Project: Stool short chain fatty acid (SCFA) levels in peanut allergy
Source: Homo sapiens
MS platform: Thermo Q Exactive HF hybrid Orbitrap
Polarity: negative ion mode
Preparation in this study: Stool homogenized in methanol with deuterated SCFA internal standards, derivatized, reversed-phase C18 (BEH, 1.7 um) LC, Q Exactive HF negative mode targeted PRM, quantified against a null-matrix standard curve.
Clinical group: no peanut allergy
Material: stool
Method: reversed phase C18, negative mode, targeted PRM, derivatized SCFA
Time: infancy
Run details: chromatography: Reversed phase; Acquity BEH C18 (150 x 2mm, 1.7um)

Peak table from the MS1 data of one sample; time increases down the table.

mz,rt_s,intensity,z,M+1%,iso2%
232.935,487,1.3e4,-,-,-
300.902,487,1.3e4,-,-,-
236.759,487,1.3e4,-,-,-
259.816,487,1.2e4,-,-,-
329.955,487,1.2e4,-,-,-
232.932,487,1.0e4,-,-,-
219.863,487,8.8e3,-,-,-
218.989,488,1.6e4,-,-,-
193.932,488,8.3e3,-,-,-
304.918,488,8.2e3,-,-,-
224.922,488,8.1e3,-,-,-
337.013,488,7.1e3,-,-,-
228.125,488,1.2e4,-,-,-
356.831,488,1.1e4,-,-,-
373.011,488,1.1e4,-,-,-
174.997,488,1.0e4,-,-,-
247.020,488,8.4e3,-,-,-
463.023,488,8.1e3,-,-,-
173.081,488,7.8e3,-,-,-
225.916,488,6.8e3,-,-,-
201.906,488,1.4e4,-,-,-
325.032,488,1.1e4,-,-,-
292.011,488,1.0e4,-,-,-
236.995,488,6.4e3,-,-,-
203.844,488,1.0e4,-,-,-
396.892,488,9.9e3,-,-,-
256.056,488,9.8e3,-,-,-
357.000,488,8.8e3,-,-,-
335.014,489,1.1e4,-,-,-
293.006,489,9.3e3,-,-,-
181.010,489,8.9e3,-,-,-
211.003,489,7.6e3,-,-,-
236.999,489,2.4e4,-,-,-
170.987,489,1.8e4,-,-,-
290.038,489,1.6e4,-,-,-
273.001,489,1.1e4,-,-,-
239.015,489,2.3e4,-,-,-
197.963,489,1.9e4,-,-,-
255.064,489,1.9e4,-,-,-
305.034,489,1.5e4,-,-,-
272.981,489,1.4e4,-,-,-
154.995,489,1.1e4,-,-,-
334.026,489,2.1e4,-,-,-
449.135,489,1.8e4,-,-,-
427.989,489,1.7e4,-,-,-
187.038,489,1.6e4,-,-,-
262.976,489,1.4e4,-,-,-
163.941,489,1.4e4,-,-,-
215.013,489,1.2e4,-,-,-
365.008,489,1.1e4,-,-,-
186.982,489,1.0e4,-,-,-
283.914,490,2.1e4,-,-,-
258.916,490,2.0e4,-,-,-
403.113,490,1.9e4,-,-,-
387.010,490,1.9e4,-,-,-
220.913,490,1.9e4,-,-,-
307.032,490,1.4e4,-,-,-
186.998,490,1.1e4,-,-,-
313.124,490,2.4e4,-,-,-
218.989,490,2.1e4,-,-,-
446.907,490,2.0e4,-,-,-
327.974,490,1.8e4,-,-,-
333.036,490,1.8e4,-,-,-
263.005,490,1.8e4,-,-,-
257.026,490,1.6e4,-,-,-
260.078,490,1.6e4,-,-,-
190.993,490,1.6e4,-,-,-
264.935,490,1.5e4,-,-,-
467.126,490,1.1e4,-,-,-
417.129,490,1.1e4,-,-,-
162.838,490,1.1e4,-,-,-
182.101,490,2.6e4,-,-,-
283.021,490,2.4e4,-,-,-
439.021,490,2.3e4,-,-,-
285.001,490,2.2e4,-,-,-
209.935,490,2.1e4,-,-,-
248.999,490,1.9e4,-,-,-
361.998,490,1.9e4,-,-,-
304.914,490,1.8e4,-,-,-
485.117,490,1.4e4,-,-,-
317.043,490,1.3e4,-,-,-
240.991,490,1.2e4,-,-,-
155.873,490,1.2e4,-,-,-
263.157,490,1.1e4,-,-,-
371.015,490,1.1e4,-,-,-
347.034,490,2.4e4,-,-,-
232.935,490,2.2e4,-,-,-
289.100,490,2.0e4,-,-,-
234.762,490,1.7e4,-,-,-
228.963,490,1.5e4,-,-,-
164.895,490,9.1e3,-,-,-
287.016,491,2.2e4,-,-,-
484.181,491,2.0e4,-,-,-
289.166,491,1.9e4,-,-,-
165.019,491,1.7e4,-,-,-
193.932,491,1.5e4,-,-,-
490.200,491,1.4e4,-,-,-
178.993,491,1.4e4,-,-,-
196.947,491,1.4e4,-,-,-
180.899,491,1.3e4,-,-,-
320.891,491,1.1e4,-,-,-
196.922,491,2.3e4,-,-,-
325.033,491,2.0e4,-,-,-
301.124,491,1.6e4,-,-,-
310.002,491,1.5e4,-,-,-
198.922,491,1.1e4,-,-,-
292.011,491,1.1e4,-,-,-
164.928,492,2.0e4,-,-,-
320.977,492,1.9e4,-,-,-
170.987,492,1.7e4,-,-,-
403.101,492,1.6e4,-,-,-
156.894,492,1.6e4,-,-,-
329.839,492,1.5e4,-,-,-
297.037,492,1.2e4,-,-,-
293.885,492,1.7e4,-,-,-
178.050,492,1.3e4,-,-,-
307.875,492,8.8e3,-,-,-
235.861,492,2.2e4,-,-,-
264.935,492,1.5e4,-,-,-
237.924,492,1.2e4,-,-,-
262.976,492,1.1e4,-,-,-
188.933,492,1.0e4,-,-,-
232.945,492,9.9e3,-,-,-
176.952,492,9.5e3,-,-,-
293.026,492,7.9e3,-,-,-
196.885,492,7.8e3,-,-,-
318.979,492,2.4e4,-,-,-
182.921,492,1.3e4,-,-,-
166.907,492,1.2e4,-,-,-
281.026,492,9.7e3,-,-,-
185.003,492,9.1e3,-,-,-
212.998,492,8.4e3,-,-,-
344.980,492,6.9e3,-,-,-
183.007,492,6.7e3,-,-,-
458.144,493,2.1e4,-,-,-
475.268,493,1.5e4,-,-,-
356.831,493,1.4e4,-,-,-
369.019,493,9.3e3,-,-,-
236.759,493,1.5e4,-,-,-
184.889,493,1.3e4,-,-,-
424.819,493,7.8e3,-,-,-
327.048,493,7.2e3,-,-,-
161.893,493,1.0e4,-,-,-
219.862,493,9.8e3,-,-,-
267.909,493,9.4e3,-,-,-
253.031,493,8.9e3,-,-,-
219.845,493,8.3e3,-,-,-
443.258,493,7.9e3,-,-,-
283.947,493,7.5e3,-,-,-
261.893,493,7.2e3,-,-,-
202.997,493,7.0e3,-,-,-
352.873,493,6.3e3,-,-,-
216.013,493,5.8e3,-,-,-
302.991,494,1.0e4,-,-,-
219.005,494,7.5e3,-,-,-
429.860,494,6.4e3,-,-,-
207.008,494,6.3e3,-,-,-
288.937,494,5.7e3,-,-,-
271.005,494,5.5e3,-,-,-
215.017,494,5.8e3,-,-,-
215.013,494,8.3e3,-,-,-
209.919,494,6.3e3,-,-,-
329.956,494,6.1e3,-,-,-
236.996,494,5.8e3,-,-,-
257.026,494,1.3e4,-,-,-
160.841,494,1.1e4,-,-,-
203.844,494,1.1e4,-,-,-
295.021,494,7.3e3,-,-,-
185.006,494,6.6e3,-,-,-
314.851,494,6.5e3,-,-,-
302.899,495,9.5e3,-,-,-
164.996,495,5.4e3,-,-,-
241.892,495,1.7e4,-,-,-
224.921,495,8.4e3,-,-,-
226.918,495,8.1e3,-,-,-
242.875,495,7.7e3,-,-,-
231.008,495,7.5e3,-,-,-
305.918,495,6.0e3,-,-,-
171.102,495,5.7e3,-,-,-
260.005,495,6.1e3,-,-,-
227.011,496,7.0e3,-,-,-
274.021,496,5.9e3,-,-,-
211.831,496,5.5e3,-,-,-
218.963,496,7.2e3,-,-,-
217.029,496,5.2e3,-,-,-
190.993,496,1.4e4,-,-,-
243.009,496,5.3e3,-,-,-
226.900,497,6.8e3,-,-,-
287.913,497,5.2e3,-,-,-
207.984,497,7.3e3,-,-,-
343.023,497,6.0e3,-,-,-
233.024,497,5.9e3,-,-,-
235.990,497,2.2e4,-,-,-
170.987,497,1.3e4,-,-,-
192.890,497,7.6e3,-,-,-
155.865,497,5.9e3,-,-,-
257.919,497,5.6e3,-,-,-
312.173,497,5.4e3,-,-,-
151.039,498,5.9e3,-,-,-
345.018,498,5.6e3,-,-,-
310.997,498,5.4e3,-,-,-
485.222,498,1.2e4,-,-,-
322.887,498,8.5e3,-,-,-
363.043,498,8.5e3,-,-,-
299.027,498,2.0e4,-,-,-
219.008,498,9.9e3,-,-,-
221.903,498,7.8e3,-,-,-
154.918,498,7.2e3,-,-,-
333.899,498,6.6e3,-,-,-
419.017,498,5.4e3,-,-,-
279.615,499,1.9e4,-,-,-
199.805,499,1.5e4,-,-,-
195.924,499,5.2e3,-,-,-
260.005,499,5.8e3,-,-,-
333.939,499,6.3e3,-,-,-
291.884,499,5.3e3,-,-,-
220.984,500,8.1e3,-,-,-
405.001,500,6.0e3,-,-,-
297.001,500,5.9e3,-,-,-
389.007,500,5.4e3,-,-,-
327.048,500,5.3e3,-,-,-
229.901,500,5.2e3,-,-,-
168.836,500,1.2e4,-,-,-
213.113,500,8.8e3,-,-,-
352.873,501,6.3e3,-,-,-
346.998,502,7.1e3,-,-,-
279.955,502,1.3e4,-,-,-
225.916,502,6.2e3,-,-,-
280.116,502,5.8e3,-,-,-
155.012,502,5.7e3,-,-,-
183.007,502,6.0e3,-,-,-
348.993,502,6.0e3,-,-,-
295.041,502,5.2e3,-,-,-
170.987,503,1.2e4,-,-,-
211.831,503,5.6e3,-,-,-
174.997,503,8.1e3,-,-,-
191.019,503,6.8e3,-,-,-
434.992,503,6.1e3,-,-,-
310.997,503,5.4e3,-,-,-
218.989,504,1.8e4,-,-,-
227.967,504,6.7e3,-,-,-
309.870,504,6.6e3,-,-,-
297.001,504,6.1e3,-,-,-
222.911,504,6.6e3,-,-,-
168.980,504,5.7e3,-,-,-
329.043,504,5.4e3,-,-,-
181.010,504,1.0e4,-,-,-
151.039,504,9.6e3,-,-,-
243.009,504,5.6e3,-,-,-
201.113,504,1.4e4,-,-,-
382.999,504,6.0e3,-,-,-
222.899,504,5.4e3,-,-,-
287.089,504,5.2e3,-,-,-
239.092,505,1.9e4,-,-,-
236.979,505,1.9e4,-,-,-
429.860,505,6.3e3,-,-,-
279.010,505,6.2e3,-,-,-
317.043,505,6.1e3,-,-,-
278.990,505,7.7e3,-,-,-
324.859,505,7.1e3,-,-,-
173.081,505,6.7e3,-,-,-
293.026,506,5.8e3,-,-,-
287.913,506,5.6e3,-,-,-
150.946,506,7.9e3,-,-,-
369.020,506,6.5e3,-,-,-
195.005,506,5.5e3,-,-,-
257.919,506,5.4e3,-,-,-
260.005,506,5.2e3,-,-,-
224.996,506,1.9e4,-,-,-
172.830,506,9.6e3,-,-,-
183.007,506,7.4e3,-,-,-
230.909,506,6.9e3,-,-,-
255.006,506,5.9e3,-,-,-
365.008,506,5.7e3,-,-,-
386.991,506,5.4e3,-,-,-
238.047,506,1.1e4,-,-,-
170.987,506,9.6e3,-,-,-
207.005,507,7.1e3,-,-,-
155.931,507,6.0e3,-,-,-
217.009,507,5.7e3,-,-,-
498.290,507,8.7e3,-,-,-
249.964,507,7.4e3,-,-,-
314.851,507,6.5e3,-,-,-
227.031,507,7.4e3,-,-,-
265.109,507,6.8e3,-,-,-
369.036,507,5.4e3,-,-,-
231.009,507,9.1e3,-,-,-
226.900,507,6.4e3,-,-,-
208.073,508,6.8e3,-,-,-
273.001,508,5.7e3,-,-,-
170.987,508,9.1e3,-,-,-
243.947,508,8.1e3,-,-,-
339.909,508,7.3e3,-,-,-
261.893,508,6.2e3,-,-,-
310.997,508,6.0e3,-,-,-
415.022,508,5.5e3,-,-,-
272.899,508,8.6e3,-,-,-
190.993,508,1.3e4,-,-,-
242.875,508,5.6e3,-,-,-
235.991,509,2.1e4,-,-,-
309.857,509,1.4e4,-,-,-
324.017,509,7.4e3,-,-,-
195.025,509,5.8e3,-,-,-
423.009,509,5.5e3,-,-,-
175.018,509,6.4e3,-,-,-
173.829,509,2.5e4,-,-,-
377.045,509,6.3e3,-,-,-
217.029,509,6.0e3,-,-,-
411.011,509,5.6e3,-,-,-
386.990,509,6.1e3,-,-,-
219.005,509,5.3e3,-,-,-
170.987,510,1.2e4,-,-,-
164.996,510,6.9e3,-,-,-
355.004,510,6.6e3,-,-,-
299.033,510,5.9e3,-,-,-
424.819,510,5.8e3,-,-,-
170.833,510,1.7e4,-,-,-
297.001,510,5.8e3,-,-,-
279.010,511,6.3e3,-,-,-
168.030,511,5.8e3,-,-,-
154.927,511,5.8e3,-,-,-
375.029,511,5.3e3,-,-,-
259.934,511,7.8e3,-,-,-
184.895,511,5.5e3,-,-,-
370.887,511,5.6e3,-,-,-
325.012,512,5.2e3,-,-,-
235.862,512,1.9e4,-,-,-
441.021,512,5.5e3,-,-,-
153.016,512,6.3e3,-,-,-
207.878,512,6.3e3,-,-,-
170.987,513,9.3e3,-,-,-
352.152,513,8.9e3,-,-,-
295.041,513,6.1e3,-,-,-
214.048,513,5.7e3,-,-,-
320.982,513,6.3e3,-,-,-
252.994,513,7.3e3,-,-,-
228.903,513,8.6e3,-,-,-
342.825,513,7.3e3,-,-,-
261.893,513,7.0e3,-,-,-
251.822,513,5.7e3,-,-,-
273.001,513,5.6e3,-,-,-
154.927,514,6.7e3,-,-,-
230.909,514,6.5e3,-,-,-
385.031,514,6.5e3,-,-,-
235.851,514,6.3e3,-,-,-
409.051,514,6.0e3,-,-,-
456.128,514,1.3e4,-,-,-
275.906,514,8.6e3,-,-,-
213.113,514,7.4e3,-,-,-
207.008,514,6.1e3,-,-,-
314.874,514,6.1e3,-,-,-
220.984,514,6.1e3,-,-,-
403.022,514,5.9e3,-,-,-
379.004,515,7.1e3,-,-,-
393.020,515,6.0e3,-,-,-
229.901,515,5.9e3,-,-,-
349.030,515,5.7e3,-,-,-
202.997,515,5.2e3,-,-,-
269.002,515,7.1e3,-,-,-
369.020,515,6.9e3,-,-,-
227.967,515,6.7e3,-,-,-
265.890,516,1.2e4,-,-,-
227.011,516,7.6e3,-,-,-
367.020,516,7.4e3,-,-,-
427.005,516,5.6e3,-,-,-
153.868,516,8.8e3,-,-,-
259.856,516,6.8e3,-,-,-
151.039,516,5.3e3,-,-,-
183.007,517,7.4e3,-,-,-
168.030,517,5.6e3,-,-,-
235.990,517,2.1e4,-,-,-
265.911,517,2.0e4,-,-,-
375.029,517,5.8e3,-,-,-
187.873,517,8.5e3,-,-,-
249.016,517,6.9e3,-,-,-
382.999,517,6.5e3,-,-,-
175.018,517,5.7e3,-,-,-
436.878,517,5.5e3,-,-,-
415.022,517,6.4e3,-,-,-
230.900,517,5.4e3,-,-,-
314.851,517,5.3e3,-,-,-
433.872,518,7.5e3,-,-,-
293.026,518,7.2e3,-,-,-
212.998,518,7.2e3,-,-,-
168.991,518,6.4e3,-,-,-
320.904,518,5.4e3,-,-,-
456.128,518,2.1e4,-,-,-
170.987,518,1.0e4,-,-,-
242.875,518,6.3e3,-,-,-
222.899,518,5.6e3,-,-,-
411.011,518,5.4e3,-,-,-
174.996,518,7.6e3,-,-,-
317.043,518,7.1e3,-,-,-
188.933,518,7.1e3,-,-,-
184.895,519,7.0e3,-,-,-
339.909,519,6.0e3,-,-,-
260.005,519,5.6e3,-,-,-
295.041,519,5.4e3,-,-,-
380.238,519,7.5e3,-,-,-
301.919,519,1.5e4,-,-,-
